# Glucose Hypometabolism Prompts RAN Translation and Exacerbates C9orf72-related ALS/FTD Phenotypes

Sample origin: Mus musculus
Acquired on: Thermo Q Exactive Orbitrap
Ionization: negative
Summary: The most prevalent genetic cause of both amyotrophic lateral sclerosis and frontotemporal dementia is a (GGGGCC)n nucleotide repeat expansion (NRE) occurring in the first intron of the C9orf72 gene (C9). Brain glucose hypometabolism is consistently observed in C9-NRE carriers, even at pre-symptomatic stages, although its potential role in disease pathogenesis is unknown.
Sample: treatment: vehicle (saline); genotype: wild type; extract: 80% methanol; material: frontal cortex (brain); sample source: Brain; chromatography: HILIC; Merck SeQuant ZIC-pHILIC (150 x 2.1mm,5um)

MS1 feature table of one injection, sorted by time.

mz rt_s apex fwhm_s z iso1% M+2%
250.057 442 4.5e4 31 - - -
382.063 442 4.1e4 19 - - -
202.026 442 4.1e4 59 - - -
216.088 442 3.3e4 17 - - -
172.061 442 2.1e4 53 - - -
172.830 442 1.9e4 14 - - -
383.047 444 1.4e5 37 - - -
203.023 444 5.0e4 102 - - -
272.883 444 3.6e4 36 - - -
255.012 444 2.7e4 31 - - -
366.040 444 2.3e4 30 - - -
166.025 444 2.2e4 5 - - -
258.921 444 2.1e4 42 - - -
337.015 444 2.0e4 25 - - -
125.900 445 3.8e4 15 - - -
381.009 445 3.1e4 35 - - -
311.099 445 3.0e4 17 - - -
149.945 445 2.7e4 79 - - -
148.044 446 2.7e5 4 - - -
335.143 446 1.5e5 16 1 9 -
340.034 446 9.5e4 14 1 15 -
190.072 446 7.4e4 12 - - -
275.122 446 5.5e4 16 - - -
251.041 446 3.6e4 41 - - -
141.023 446 3.0e4 36 - - -
276.931 446 2.9e4 40 - - -
167.017 446 2.3e4 12 - - -
339.983 448 5.8e4 12 - - -
190.018 448 2.7e4 12 - - -
124.004 449 6.6e4 32 - - -
143.021 449 3.7e4 199 - - -
112.012 449 3.1e4 43 - - -
387.108 449 2.8e4 9 - - -
127.001 449 2.4e4 95 - - -
417.960 449 2.1e4 10 - - -
256.971 449 1.9e4 10 - - -
157.006 450 3.0e4 108 - - -
274.981 451 1.2e5 13 - - -
302.099 451 1.1e5 13 1 14 -
285.086 451 7.6e4 14 - - -
82.954 451 7.5e4 14 - - -
276.978 451 4.1e4 13 - - -
280.103 451 3.7e4 28 - - -
84.951 451 2.9e4 13 - - -
292.140 451 2.6e4 35 - - -
382.045 451 2.5e4 12 - - -
424.173 451 2.3e4 5 - - -
316.067 451 1.9e4 8 - - -
369.133 453 4.2e4 13 - - -
100.040 453 4.0e4 42 - - -
209.989 453 3.4e4 42 - - -
119.031 453 3.0e4 33 - - -
141.011 453 3.0e4 62 - - -
340.924 453 2.9e4 33 - - -
367.088 453 2.6e4 12 - - -
355.016 453 2.2e4 10 - - -
384.050 453 2.1e4 32 - - -
188.036 453 2.1e4 12 - - -
258.075 453 2.0e4 18 - - -
373.077 454 2.0e5 12 1 18 -
322.060 454 1.4e5 12 1 13 -
163.061 454 9.0e4 14 - - -
174.992 454 8.8e4 149 - - -
355.067 454 7.9e4 12 - - -
312.112 454 3.1e4 9 - - -
328.984 454 2.1e4 25 - - -
230.047 455 2.0e5 12 1 12 -
153.030 455 6.0e4 32 - - -
319.077 455 4.1e4 8 - - -
339.086 455 4.0e4 13 - - -
340.071 457 2.3e5 14 1 11 -
196.028 457 1.4e5 12 - - -
122.025 457 1.4e5 14 - - -
222.098 457 1.0e5 18 - - -
322.009 457 9.1e4 13 - - -
136.991 457 9.0e4 108 - - -
344.111 457 3.4e4 12 - - -
141.011 457 2.7e4 23 - - -
312.050 457 2.6e4 10 - - -
204.970 457 2.2e4 31 - - -
372.970 458 4.5e4 28 - - -
390.981 458 3.8e4 27 - - -
352.104 458 3.3e4 37 - - -
233.978 458 1.8e4 31 - - -
209.030 459 7.4e4 29 - - -
137.987 459 5.7e4 110 - - -
132.868 459 3.1e4 27 - - -
119.069 459 2.4e4 58 - - -
189.004 461 2.1e5 46 - - -
158.989 461 2.7e4 49 - - -
328.964 461 2.0e4 33 - - -
165.077 461 2.0e4 10 - - -
352.141 462 2.1e5 10 1 10 -
125.900 462 4.7e4 17 - - -
350.109 462 2.6e4 14 - - -
199.072 462 2.4e4 18 - - -
138.031 462 2.0e4 87 - - -
385.148 462 2.0e4 8 - - -
125.044 462 2.0e4 48 - - -
119.031 463 3.6e4 15 - - -
